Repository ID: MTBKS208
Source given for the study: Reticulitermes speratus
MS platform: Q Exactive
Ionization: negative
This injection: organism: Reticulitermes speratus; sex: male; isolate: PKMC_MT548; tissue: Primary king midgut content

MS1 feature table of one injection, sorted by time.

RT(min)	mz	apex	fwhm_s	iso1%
7.57	403.849	1.9e4	95	-
7.57	348.984	1.9e4	17	-
7.57	283.929	1.6e4	103	-
7.61	541.210	3.3e4	9	-
7.61	660.710	3.1e4	23	-
7.61	451.241	3.1e4	10	-
7.61	342.877	3.0e4	32	-
7.61	611.221	2.8e4	9	-
7.61	298.964	2.6e4	20	-
7.61	323.910	2.5e4	28	-
7.61	607.129	2.4e4	9	-
7.61	350.867	2.3e4	29	-
7.61	315.254	2.3e4	13	-
7.61	307.890	2.0e4	31	-
7.61	298.247	1.7e4	17	-
7.65	258.959	3.9e4	162	-
7.65	391.031	3.4e4	24	-
7.65	249.984	2.4e4	13	-
7.65	444.888	2.4e4	31	-
7.65	264.935	2.1e4	47	-
7.65	480.990	2.1e4	61	-
7.65	320.908	1.9e4	29	-
7.69	252.996	2.9e4	22	-
7.69	296.997	1.7e4	25	-
7.77	404.918	2.7e4	76	-
7.80	517.832	1.9e4	10	-
7.80	359.973	1.5e4	20	-
7.80	232.897	1.5e4	10	-
7.80	402.939	1.4e4	12	-
7.80	300.005	1.3e4	10	-
7.83	382.885	2.4e4	37	-
7.83	327.887	1.4e4	47	-
7.86	534.803	3.3e4	10	-
7.86	404.847	2.7e4	63	-
7.86	380.866	2.1e4	60	-
7.86	236.929	2.0e4	15	-
7.86	384.885	1.6e4	7	-
7.86	484.790	1.4e4	11	-
7.86	330.886	1.4e4	25	-
7.89	471.335	3.8e4	10	-
7.89	521.845	2.4e4	23	-
7.89	417.854	2.1e4	9	-
7.89	326.852	1.6e4	26	-
7.89	260.983	1.6e4	22	-
7.89	348.891	1.6e4	20	-
7.89	348.914	1.6e4	14	-
7.89	296.947	1.5e4	39	-
7.89	334.915	1.4e4	19	-
7.89	324.924	1.4e4	12	-
7.92	437.814	3.6e4	54	-
7.92	498.354	3.2e4	10	-
7.92	521.775	2.3e4	19	-
7.92	518.832	2.3e4	54	-
7.92	476.848	2.0e4	34	-
7.92	459.805	2.0e4	11	-
7.92	276.907	1.9e4	39	-
7.92	521.213	1.7e4	11	-
7.92	268.874	1.7e4	24	-
7.92	511.818	1.6e4	12	-
7.92	386.842	1.5e4	16	-
7.92	455.787	1.4e4	10	-
7.92	441.835	1.4e4	10	-
7.94	453.857	2.9e4	140	-
7.94	307.937	2.6e4	6	-
7.94	330.899	1.8e4	19	-
7.94	393.893	1.7e4	18	-
7.94	318.907	1.6e4	56	-
7.94	369.922	1.5e4	18	-
7.97	324.882	2.7e4	130	-
7.97	523.773	2.1e4	31	-
7.97	447.143	1.7e4	19	-
7.97	256.937	1.6e4	39	-
7.97	473.838	1.5e4	13	-
7.97	241.946	1.3e4	24	-
8.00	445.148	2.1e4	17	-
8.00	488.878	1.7e4	34	-
8.00	492.804	1.5e4	18	-
8.00	566.772	1.5e4	16	-
8.04	406.847	3.7e4	13	-
8.04	275.169	3.2e4	10	-
8.04	315.196	3.0e4	12	-
8.04	441.126	2.8e4	22	-
8.04	396.146	2.1e4	19	-
8.04	468.816	2.1e4	38	-
8.04	366.886	1.7e4	16	-
8.04	284.950	1.6e4	45	-
8.04	304.958	1.3e4	24	-
8.07	395.129	2.1e4	21	-
8.07	344.877	1.8e4	65	-
8.07	302.943	1.7e4	20	-
8.07	231.871	1.7e4	38	-
8.07	473.142	1.5e4	15	-
8.07	418.845	1.5e4	17	-
8.07	511.792	1.4e4	16	-
8.10	296.998	2.6e4	16	-
8.10	550.798	2.1e4	8	-
8.10	501.858	2.0e4	27	-
8.10	411.839	1.8e4	17	-
8.10	253.919	1.7e4	27	-
8.10	277.144	1.7e4	32	-
8.10	321.921	1.6e4	22	-
8.10	358.820	1.5e4	24	-
8.10	296.913	1.4e4	35	-
8.10	315.050	1.4e4	25	-
8.14	280.926	2.6e4	20	-
8.14	457.835	2.5e4	16	-
8.14	249.983	1.8e4	42	-
8.14	325.862	1.5e4	38	-
8.16	396.872	2.5e4	10	-
8.16	494.821	1.8e4	59	-
8.16	338.874	1.7e4	31	-
8.16	417.855	1.5e4	37	-
8.20	475.849	2.4e4	45	-
8.20	415.318	2.0e4	8	-
8.20	445.831	1.7e4	31	-
8.23	321.872	1.3e4	16	-
8.23	348.984	1.3e4	14	-
8.26	290.010	1.5e4	53	-
8.26	340.907	1.5e4	128	-
8.26	261.851	1.5e4	38	-
8.26	434.164	1.4e4	18	-
8.30	305.917	1.7e4	44	-
8.30	566.771	1.7e4	41	-
8.30	489.827	1.6e4	32	-
8.30	572.790	1.5e4	16	-
8.33	485.839	1.6e4	24	-
8.33	244.985	1.6e4	42	-
8.37	505.801	3.1e4	64	-
8.37	226.961	1.9e4	53	-
8.37	348.914	1.8e4	28	-
8.37	379.866	1.8e4	45	-
8.37	431.879	1.7e4	79	-
8.37	295.228	1.6e4	12	-
8.41	473.839	1.8e4	15	-
8.41	348.940	1.6e4	41	-
8.44	498.784	2.7e4	37	-
8.44	426.908	2.0e4	53	-
8.46	660.709	1.6e4	31	-
8.46	315.893	1.5e4	45	-
8.46	412.852	1.4e4	51	-
8.48	469.780	2.1e4	87	-
8.48	257.913	1.5e4	52	-
8.48	410.935	1.4e4	45	-
8.48	221.842	1.3e4	59	-
8.51	299.882	1.5e4	57	-
8.51	332.922	1.5e4	24	-
8.55	441.126	2.7e4	9	-
8.55	392.869	2.2e4	131	-
8.55	342.825	1.9e4	73	-
8.59	402.926	2.3e4	113	-
8.59	414.912	2.0e4	51	-
8.59	346.924	2.0e4	32	-
8.59	444.910	1.7e4	52	-
8.59	379.877	1.6e4	61	-
8.59	241.946	1.4e4	74	-
8.59	299.960	1.4e4	17	-
8.59	345.893	1.3e4	31	-
8.59	457.879	1.3e4	22	-
8.59	262.015	1.3e4	53	-
8.59	291.911	1.3e4	37	-
8.62	521.811	1.7e4	64	-
8.62	420.892	1.4e4	23	-
8.62	230.986	1.4e4	69	-
8.62	295.228	1.3e4	14	-
8.66	321.211	2.3e4	6	-
8.66	348.928	2.1e4	107	-
8.66	455.787	1.4e4	35	-
8.69	416.879	1.8e4	35	-
8.69	475.809	1.7e4	29	-
8.69	277.877	1.4e4	112	-
8.73	491.824	2.0e4	10	-
8.73	586.819	1.7e4	10	-
8.73	417.286	1.7e4	98	-
8.73	279.857	1.6e4	14	-
8.73	457.835	1.6e4	49	-
8.73	486.788	1.5e4	37	-
8.73	412.865	1.4e4	20	-
8.76	232.925	1.3e4	14	-
8.79	489.828	1.8e4	24	-
8.79	434.894	1.5e4	37	-
8.79	330.886	1.5e4	56	-
8.79	618.786	1.5e4	15	-
8.79	575.788	1.4e4	15	-
8.82	329.866	2.0e4	57	-
8.82	225.960	1.8e4	102	-
8.82	353.855	1.8e4	71	-
8.82	276.995	1.7e4	72	-
8.82	351.867	1.7e4	65	-
8.82	330.908	1.4e4	90	-
8.82	260.983	1.3e4	9	-
8.85	425.863	2.4e4	26	-
8.85	427.858	2.4e4	76	-
8.85	437.847	2.0e4	66	-
8.85	340.855	1.7e4	29	-
8.88	313.181	3.2e4	10	-
8.88	547.154	1.3e4	21	-
8.92	397.853	1.6e4	23	-
8.92	359.898	1.4e4	102	-
8.92	305.918	1.3e4	66	-
8.92	377.909	1.3e4	25	-
8.95	311.223	1.4e4	26	-
8.95	363.904	1.3e4	55	-
8.98	381.859	1.6e4	36	-
8.98	340.968	1.3e4	37	-
9.01	703.262	1.6e4	58	-
9.01	493.820	1.4e4	25	-
9.05	438.893	1.5e4	10	-
9.05	360.881	1.5e4	25	-
9.05	476.849	1.3e4	17	-
9.08	523.773	1.8e4	61	-
9.08	408.894	1.6e4	25	-
9.11	226.927	1.4e4	53	-
9.11	573.789	1.4e4	19	-
9.14	391.871	1.4e4	33	-
9.18	648.914	2.7e4	66	-
9.18	307.890	2.1e4	11	-
9.18	566.772	2.0e4	21	-
9.18	371.850	2.0e4	78	-
9.18	485.839	1.8e4	48	-
9.18	237.000	1.7e4	62	-
9.18	511.818	1.5e4	41	-
9.18	411.838	1.4e4	22	-
9.21	414.912	2.3e4	15	-
9.23	346.924	1.6e4	47	-
9.26	521.213	1.7e4	20	-
9.26	296.948	1.6e4	37	-
9.26	412.865	1.6e4	29	-
9.26	350.923	1.6e4	93	-
9.26	327.887	1.4e4	21	-
9.29	246.965	2.2e4	91	-
9.29	534.805	2.0e4	20	-
9.29	543.836	1.7e4	32	-
9.29	430.885	1.6e4	53	-
9.29	366.887	1.5e4	71	-
9.29	304.958	1.4e4	60	-
9.29	523.849	1.3e4	16	-
9.31	325.862	1.4e4	71	-
9.31	488.809	1.4e4	39	-
9.34	311.852	1.8e4	113	-
9.34	437.847	1.7e4	15	-
9.34	520.777	1.6e4	45	-
9.34	384.885	1.6e4	31	-
9.34	418.845	1.5e4	14	-
9.34	380.866	1.4e4	18	-
9.34	439.814	1.3e4	43	-
9.37	375.878	2.4e4	109	-
9.37	253.919	2.1e4	32	-
9.37	337.916	2.0e4	222	-
9.37	489.829	1.6e4	27	-
9.37	536.803	1.4e4	18	-
9.37	410.935	1.3e4	22	-
9.41	332.922	1.8e4	20	-
9.41	348.984	1.5e4	58	-
9.44	321.921	1.4e4	76	-
9.44	232.944	1.3e4	16	-
9.47	393.172	1.7e4	13	-
9.51	260.916	3.4e4	107	-
9.51	408.894	1.5e4	42	-
9.51	240.903	1.4e4	27	-
9.51	537.819	1.3e4	26	-
9.54	488.878	1.8e4	67	-
9.54	468.817	1.8e4	58	-
9.54	283.929	1.7e4	30	-
9.54	348.914	1.6e4	51	-
9.54	435.894	1.6e4	23	-
9.59	332.870	2.1e4	35	-
9.59	478.850	2.0e4	86	-
9.59	475.809	2.0e4	52	-
9.59	378.845	1.8e4	7	-
9.59	298.247	1.7e4	92	-
9.59	261.851	1.6e4	20	-
9.59	529.803	1.5e4	14	-
9.59	260.983	1.3e4	22	-
9.62	469.780	1.6e4	35	-
9.62	383.880	1.4e4	86	-
9.62	742.901	1.4e4	45	-
9.65	444.910	1.7e4	41	-
9.65	315.893	1.6e4	21	-
9.65	496.157	1.5e4	23	-
9.65	572.789	1.5e4	21	-
9.65	248.900	1.4e4	86	-
9.65	309.957	1.3e4	12	-
9.67	354.061	2.6e4	16	-
9.67	342.897	1.9e4	76	-
9.67	480.990	1.8e4	33	-
9.67	393.831	1.4e4	36	-
9.67	412.852	1.4e4	51	-
9.67	250.908	1.3e4	57	-
9.67	343.124	1.3e4	28	-
9.70	257.959	3.5e4	63	-
9.70	336.880	1.9e4	10	-
9.73	350.913	3.1e4	72	-
9.73	330.899	2.4e4	39	-
9.73	274.961	1.5e4	14	-
9.73	251.982	1.3e4	34	-
9.73	246.926	1.3e4	86	-
9.77	359.871	2.8e4	63	-
9.77	634.763	1.4e4	14	-
9.77	417.854	1.4e4	23	-
9.80	456.885	2.9e4	86	-
9.80	492.805	2.3e4	102	-
9.80	221.842	1.4e4	123	-
9.80	511.819	1.4e4	17	-
9.80	411.839	1.4e4	16	-
9.80	338.874	1.3e4	70	-
9.82	416.879	2.1e4	14	-
9.82	225.960	1.7e4	8	-
9.82	342.854	1.5e4	134	-
9.82	439.814	1.4e4	10	-
9.82	241.882	1.3e4	12	-
9.85	309.921	2.8e4	13	-
9.85	428.882	2.6e4	12	-
9.85	445.832	1.9e4	76	-
9.85	363.904	1.7e4	102	-
9.85	304.958	1.6e4	24	-
9.85	451.844	1.3e4	10	-
9.85	575.788	1.3e4	17	-
9.87	550.798	2.6e4	94	-
9.87	316.948	1.6e4	130	-
9.87	327.955	1.5e4	15	-
9.90	321.904	2.5e4	59	-
9.90	276.995	1.5e4	60	-
9.90	359.898	1.5e4	18	-
9.93	389.892	1.4e4	15	-
9.96	501.858	2.5e4	53	-
9.96	243.196	2.4e4	7	-
9.96	273.881	1.8e4	47	-
9.98	409.145	3.6e4	30	-
9.98	453.821	2.8e4	101	-
9.98	396.909	2.2e4	64	-
9.98	300.004	1.7e4	35	-
9.98	401.883	1.7e4	18	-
9.98	231.871	1.7e4	217	-
9.98	459.804	1.6e4	29	-
9.98	294.954	1.6e4	159	-
9.98	325.862	1.4e4	9	-
9.98	357.061	1.4e4	47	-
9.98	523.128	1.3e4	14	-
9.98	447.865	1.3e4	14	-
10.02	410.162	3.2e4	12	-
10.02	459.332	2.7e4	160	-
10.02	461.158	2.6e4	10	-
10.02	220.986	2.4e4	79	-
10.02	487.158	2.4e4	12	-
10.02	450.845	2.1e4	195	-
10.06	423.137	3.0e4	9	-
10.06	377.140	2.7e4	10	-
10.06	459.164	2.4e4	8	-
10.06	521.774	1.9e4	126	-
10.06	313.871	1.4e4	41	-
10.06	449.864	1.3e4	24	-
10.09	540.822	2.2e4	102	-
10.09	260.983	2.2e4	25	-
10.09	232.897	1.7e4	56	-
10.09	527.862	1.7e4	29	-
10.09	391.874	1.4e4	33	-
10.09	455.786	1.3e4	37	-
10.13	521.845	2.3e4	113	-
10.13	380.900	1.7e4	20	-
10.13	348.984	1.6e4	15	-
10.13	439.814	1.5e4	16	-
10.13	340.855	1.4e4	75	-
10.13	251.982	1.3e4	12	-
10.16	379.137	3.2e4	286	-
10.16	379.866	1.8e4	331	-
10.16	249.984	1.7e4	23	-
10.16	300.049	1.3e4	14	-
10.19	413.212	2.0e4	86	-
10.19	237.000	1.7e4	20	-
10.19	321.921	1.7e4	55	-
10.22	233.946	3.3e4	144	-
10.22	489.828	2.1e4	168	-
10.22	480.990	1.4e4	12	-
10.22	302.943	1.4e4	71	-
10.26	236.929	2.1e4	46	-
10.26	323.910	2.1e4	41	-
10.26	490.808	1.9e4	36	-
10.26	226.966	1.4e4	45	-
10.29	466.816	1.8e4	18	-
10.29	393.893	1.7e4	87	-
10.29	475.810	1.5e4	8	-
10.29	471.114	1.4e4	8	-
10.29	521.811	1.4e4	24	-
10.29	442.165	1.3e4	14	-
10.32	440.840	1.6e4	16	-
10.32	344.865	1.4e4	22	-
10.36	336.880	1.8e4	53	-
10.36	410.935	1.6e4	33	-
10.36	374.846	1.4e4	18	-
10.39	469.865	3.0e4	72	-
10.39	494.821	2.1e4	53	-
10.39	566.771	1.7e4	10	-
10.39	295.916	1.5e4	55	-
10.43	396.991	3.7e4	27	-
10.43	344.877	1.7e4	120	-
10.43	393.830	1.5e4	18	-
10.43	381.859	1.4e4	53	-
10.46	306.945	1.4e4	87	-
10.46	416.878	1.4e4	29	-
10.46	434.872	1.4e4	16	-
